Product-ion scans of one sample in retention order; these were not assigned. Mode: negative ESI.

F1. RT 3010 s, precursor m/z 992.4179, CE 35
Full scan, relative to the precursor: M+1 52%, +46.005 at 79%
strong (>30%): 948.4407 949.3978
medium (5-30%): 740.4252 741.4330 784.3717
weak (<5%): 577.3831 785.3541

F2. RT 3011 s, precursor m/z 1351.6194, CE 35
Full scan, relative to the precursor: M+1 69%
strong (>30%): 877.4026 1009.4865 1187.5356 1189.4312 1205.6145 1291.6183 1309.5039 1333.6346
medium (5-30%): 673.5363 719.5841 749.5146 767.5768 791.4126 809.4747 817.4585 835.4915 881.5883 923.3365 967.5129 991.3319 1025.4615 1043.4751 1061.5806 1204.8762 1223.2922 1247.5640 1320.5782 1332.6215
weak (<5%): 587.3906 949.4371 985.6754 1007.6007 1147.4978 1169.4999 1171.6562 1219.2085

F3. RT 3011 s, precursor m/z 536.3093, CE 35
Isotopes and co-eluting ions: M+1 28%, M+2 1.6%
strong (>30%): 326.2327 405.3082
medium (5-30%): 208.1618 209.1647 226.1209 282.1903 323.2571 361.3184
weak (<5%): 195.0771

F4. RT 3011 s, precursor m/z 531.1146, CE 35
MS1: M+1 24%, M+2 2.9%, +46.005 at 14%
strong (>30%): 269.0885 431.1401

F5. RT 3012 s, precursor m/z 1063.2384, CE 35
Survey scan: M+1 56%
strong (>30%): 431.0875 531.0687 1018.6277 1019.5317 1044.6013 1045.6565
medium (5-30%): 570.3142 762.4417 763.5979 830.7323 849.6338 870.9806 881.6476 929.6105 931.6949 947.5922 962.5355 977.2384 979.4716 1000.3151 1001.4539 1015.6238 1016.5129 1028.6593 1030.2119 1032.6989 1046.6628
weak (<5%): 406.4889 724.9024 733.5598 889.8158 948.6210 973.5303 985.1730 1017.5374 1026.5243

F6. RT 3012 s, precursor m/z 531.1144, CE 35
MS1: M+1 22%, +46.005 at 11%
strong (>30%): 269.0825 431.1583
medium (5-30%): 270.0728 432.1840

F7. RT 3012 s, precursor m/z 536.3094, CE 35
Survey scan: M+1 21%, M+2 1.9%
strong (>30%): 326.2564 405.2248
medium (5-30%): 208.0652 209.1448 226.0835 282.2722 323.2611 361.2893

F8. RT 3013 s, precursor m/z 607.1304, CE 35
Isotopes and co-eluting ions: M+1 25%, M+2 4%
strong (>30%): 261.0483 265.1110 409.0137 412.9534 546.9608 589.3808 590.3779
medium (5-30%): 193.0574 197.0367 217.1319 299.1444 309.0087 349.1039 353.1121 364.9748 369.1082 431.1670 463.4781 502.9652 507.2794 545.3382 548.0221 563.3134 564.5195 571.6953 578.4292
weak (<5%): 202.0885 223.1103 227.1549 310.0031 410.1418 414.0823 491.2643 505.2115 527.4901 534.4264

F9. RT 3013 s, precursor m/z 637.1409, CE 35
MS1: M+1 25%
strong (>30%): 355.3772 506.4087 523.4449 593.4174 594.4981 608.3760 617.4431 619.2842 620.3640
medium (5-30%): 224.1263 226.8703 295.1871 313.1273 337.3817 339.3323 411.3535 431.0538 454.3798 474.3788 476.3176 477.4026 489.3541 505.4854 507.4033 509.4581 517.4175 522.4224 537.3860 565.5259 577.4622 599.4936 602.6074 603.3408 607.4261 621.6535 628.7961

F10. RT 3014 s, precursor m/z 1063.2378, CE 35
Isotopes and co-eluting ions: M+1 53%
strong (>30%): 431.1027 530.9208 1019.5571 1044.5566 1045.5906
medium (5-30%): 528.5981 609.5596 633.5502 763.5305 849.3231 934.4772 962.7463 975.6865 989.5842 1000.5084 1001.4751 1011.8997 1018.5428 1027.5818 1032.4829 1033.5474 1040.5546 1046.5825
weak (<5%): 646.1917 786.6445 834.9237 908.5789 921.3130 928.3933 932.5312 947.6069 982.3419 1014.6261 1015.6141 1026.5411 1037.6633

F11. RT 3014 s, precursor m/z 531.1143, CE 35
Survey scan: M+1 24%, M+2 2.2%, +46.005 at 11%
strong (>30%): 269.0719 431.1092
medium (5-30%): 270.0652 432.2119

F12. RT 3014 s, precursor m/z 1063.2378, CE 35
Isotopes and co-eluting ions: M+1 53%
strong (>30%): 431.1691 531.0116 1045.4636
medium (5-30%): 531.7935 1019.3733 1020.5032 1034.0469 1046.3666
weak (<5%): 432.2435 934.7860 948.1804 962.8514 1023.9818 1032.9033

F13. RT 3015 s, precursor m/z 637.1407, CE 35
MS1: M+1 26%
strong (>30%): 339.3275 506.4050 593.4236 603.3287 607.3395 617.4213 619.3729 620.4064
medium (5-30%): 270.9592 295.6814 337.2332 340.3538 341.9973 355.3766 364.2805 389.4197 406.4094 412.9641 446.0939 475.2147 487.4431 489.2593 501.4729 508.5163 522.2575 523.1706 533.3107 537.4028 545.2763 549.4639 565.5589 568.7707 577.4938 594.3460 602.2909 608.2369

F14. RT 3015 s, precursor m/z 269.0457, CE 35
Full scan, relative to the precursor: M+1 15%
strong (>30%): 181.1176 197.0394 201.0735 224.0498 225.0402 226.9668 241.1744
medium (5-30%): 132.8839 156.9439 159.0240 169.0876 180.0908 183.1272 195.0323 196.0590 199.1152 213.0978 225.9950 240.1109
weak (<5%): 90.9009 107.0941 151.0586 171.1802 181.9199 188.0098 207.8884 210.0121 223.1741 252.1954

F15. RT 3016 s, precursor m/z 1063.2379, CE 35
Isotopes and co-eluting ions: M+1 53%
strong (>30%): 431.1583 531.0133
medium (5-30%): 1018.5427 1019.5320 1033.5032 1044.6187 1045.5151
weak (<5%): 963.3041 974.6490 1032.6431

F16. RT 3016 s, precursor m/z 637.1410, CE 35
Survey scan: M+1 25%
strong (>30%): 223.0896 265.1081 291.1649 413.0110 439.0408 577.0062
medium (5-30%): 197.0818 205.0164 233.0864 237.1574 247.0665 263.2026 308.9915 335.0798 353.1302 368.9474 370.9808 379.0652 394.9849 431.1422 505.4156 533.0225 593.4727 618.3391 619.3226
weak (<5%): 208.0991 217.0253 221.1181 222.1283 232.1328 273.0280 488.2869 521.2153 592.4268 602.3354 607.1885

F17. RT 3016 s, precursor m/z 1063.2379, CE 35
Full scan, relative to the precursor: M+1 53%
strong (>30%): 431.2117 530.9479
medium (5-30%): 1019.4692 1020.6370 1032.6001 1045.5579 1046.6064
weak (<5%): 1033.8701

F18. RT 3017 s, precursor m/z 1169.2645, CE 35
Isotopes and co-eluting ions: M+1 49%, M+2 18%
strong (>30%): 1137.8531 1146.5790 1150.5300 1151.4062
medium (5-30%): 621.4395 737.6266 857.5035 881.7280 902.3992 974.2798 979.7451 983.5748 1023.4600 1054.7843 1094.8013 1106.6688 1107.3616 1124.6521 1125.7380 1132.4358 1134.7373 1139.6989 1147.7068 1148.7828
weak (<5%): 477.5247 509.5608 706.6329 744.4103 752.4847 797.4186 819.4731 884.0538 895.1692 953.5203 1063.8674 1133.4407

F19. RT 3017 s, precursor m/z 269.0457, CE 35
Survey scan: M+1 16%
strong (>30%): 181.1187 197.1033 201.0657 225.0226 241.1610
medium (5-30%): 133.0180 155.0182 157.0544 159.0473 169.1210 173.0265 180.0912 182.0340 183.0531 195.0176 195.9666 199.1386 213.0755 224.1151 226.1730 227.0196 240.2195
weak (<5%): 134.9095 158.1342 168.2081 176.0854 222.9388 239.2523

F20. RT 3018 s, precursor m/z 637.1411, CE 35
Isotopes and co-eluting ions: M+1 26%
strong (>30%): 223.1155 265.1712 291.1614 412.9983 438.9335 577.0555
medium (5-30%): 197.0363 205.1070 232.0170 237.1761 247.1541 263.1897 309.0723 317.2120 335.0795 353.0919 368.9982 371.1345 379.2037 394.9556 431.0721 532.7779 618.3561 619.3976
weak (<5%): 217.1540 222.1779 233.0892 273.0791 488.2986 505.3144 592.2892 593.3790

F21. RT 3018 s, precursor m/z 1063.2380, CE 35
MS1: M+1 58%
strong (>30%): 431.1511 530.9872 1019.6458 1045.4570
medium (5-30%): 532.1401 630.6483 877.4465 883.4126 903.9280 933.4451 988.7211 989.6912 1001.5417 1015.4377 1020.6014 1027.6566 1028.6790 1033.4270 1034.6095 1039.8652 1046.4874
weak (<5%): 429.5055 588.5597 609.5399 746.3315 812.5977 858.4427 864.0061 901.1281 905.2280 909.2994 926.6725 935.8586 949.6053 990.6641 1047.3231

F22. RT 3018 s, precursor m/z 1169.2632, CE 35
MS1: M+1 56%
strong (>30%): 1137.7367 1150.6050
medium (5-30%): 526.8384 737.3954 739.6296 939.1656 1040.2142 1105.3365 1106.5983 1107.6113 1124.3879 1125.3384 1129.1372 1136.4174 1138.7982 1139.6965 1147.0574 1148.0918 1151.5818 1152.6147
weak (<5%): 759.2284 816.4304 897.5237 926.6838 943.7037 967.5555 983.4242 1001.6488 1030.2035 1090.5259 1094.2737 1108.6115 1116.0634 1121.5205 1133.0415 1133.9586

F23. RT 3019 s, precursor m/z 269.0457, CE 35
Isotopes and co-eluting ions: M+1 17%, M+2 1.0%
strong (>30%): 181.0924 197.0314 200.9659 213.0659 224.1069 225.0531 241.0809
medium (5-30%): 132.9839 135.0009 156.9494 168.9463 180.0112 182.9893 195.9515 198.9621 226.0483 227.0639 228.0533 240.0918
weak (<5%): 106.8584 156.0430 159.0051 175.8485 182.1040 184.0769 195.0770 197.9906 210.2237

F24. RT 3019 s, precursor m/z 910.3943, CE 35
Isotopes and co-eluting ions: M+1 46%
strong (>30%): 429.2810 683.4744 754.3531
medium (5-30%): 300.2704 411.2894 430.3107 497.2971 510.3903 552.4510 570.3233 608.4388 615.4202 681.3529 737.4131 781.4005 853.4318 866.5948 875.3620 891.3906 892.4700
weak (<5%): 282.1897 755.4507 793.3658 804.5402

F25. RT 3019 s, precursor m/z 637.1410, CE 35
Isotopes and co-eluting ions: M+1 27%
strong (>30%): 223.1624 265.1575 291.1600 412.9055 439.0777 577.1039
medium (5-30%): 196.9805 205.0498 232.2130 237.0783 247.0536 263.1153 308.9698 317.0602 335.1426 353.1048 369.0359 371.1776 379.1161 395.0496 431.0701 438.4515 533.0264 576.4886 618.3005 619.4139
weak (<5%): 195.9560 214.9600 217.1436 221.1949 592.2087 593.1739

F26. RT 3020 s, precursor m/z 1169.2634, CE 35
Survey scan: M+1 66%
strong (>30%): 1137.7908 1150.4923 1151.7218
medium (5-30%): 875.6465 895.5520 897.5243 942.5780 1009.4171 1015.8396 1054.5840 1105.6794 1106.5341 1107.6567 1108.6080 1124.7197 1128.4088 1132.3619 1136.8918 1138.6508 1139.6801 1142.0400 1146.4907 1147.4802 1151.0999
weak (<5%): 395.4504 734.4130 779.7822 806.5833 807.4786 826.6553 838.4937 899.8049 989.3507 1035.2468 1069.3053 1081.2546

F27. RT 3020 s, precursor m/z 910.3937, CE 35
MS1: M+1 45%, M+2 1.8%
strong (>30%): 429.3044 754.3691
medium (5-30%): 300.0450 497.3262 552.3801 608.3977 615.3989 681.4136 683.3287 737.3729 781.4924 804.4286 853.3646 866.4201 875.4844
weak (<5%): 411.2209 430.3557 570.3523 729.3018 892.4210

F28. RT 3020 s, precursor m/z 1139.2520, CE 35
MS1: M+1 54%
strong (>30%): 1120.6260 1121.4497
medium (5-30%): 535.3868 722.5887 909.7493 963.6906 967.6952 1023.9265 1048.5654 1076.6670 1094.5363 1095.5579 1098.7605 1099.7079 1102.3853 1103.3198 1107.6431 1108.6265 1109.6759 1116.4126
weak (<5%): 679.0878 734.8483 746.4977 749.1589 841.6500 884.5137 993.0924 1000.6133 1005.5680 1006.7061 1008.7988 1051.3759 1066.5491 1068.5692 1106.2469 1122.2019

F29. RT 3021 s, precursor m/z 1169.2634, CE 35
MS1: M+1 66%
strong (>30%): 1151.6279 1152.6320
medium (5-30%): 611.4253 737.4147 738.5151 839.4500 892.3105 934.3331 940.0875 949.6952 983.6243 1036.3562 1040.9878 1082.7834 1088.8372 1110.5786 1112.2076 1114.9001 1125.6660 1126.5834 1133.3406 1134.3669 1138.9880 1139.8025 1140.5592 1147.8553 1153.6167
weak (<5%): 1004.7690 1010.7949 1023.6748 1072.6930 1090.1206 1092.4841 1101.7124 1142.3604 1148.7091

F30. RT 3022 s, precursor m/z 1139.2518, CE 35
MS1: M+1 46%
strong (>30%): 1095.6321 1120.5312 1121.5800
medium (5-30%): 577.0699 722.2693 737.4535 879.8947 963.4628 993.7656 1013.3103 1022.7061 1056.8252 1066.6272 1076.5225 1077.4268 1079.5012 1094.5862 1102.3220 1103.1968
weak (<5%): 467.2946 534.2720 601.3804 678.4065 723.5531 841.5864 932.0238 1019.2189 1023.7523 1048.8616 1055.8142 1065.7889 1074.3254 1108.9475 1109.7605 1116.9832 1122.9302

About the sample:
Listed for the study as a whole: food metagenome, blank sample
Acquired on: LTQ-FT (Thermo Fisher Scientific)
Sample: organism: food metagenome; food: Natto
Project: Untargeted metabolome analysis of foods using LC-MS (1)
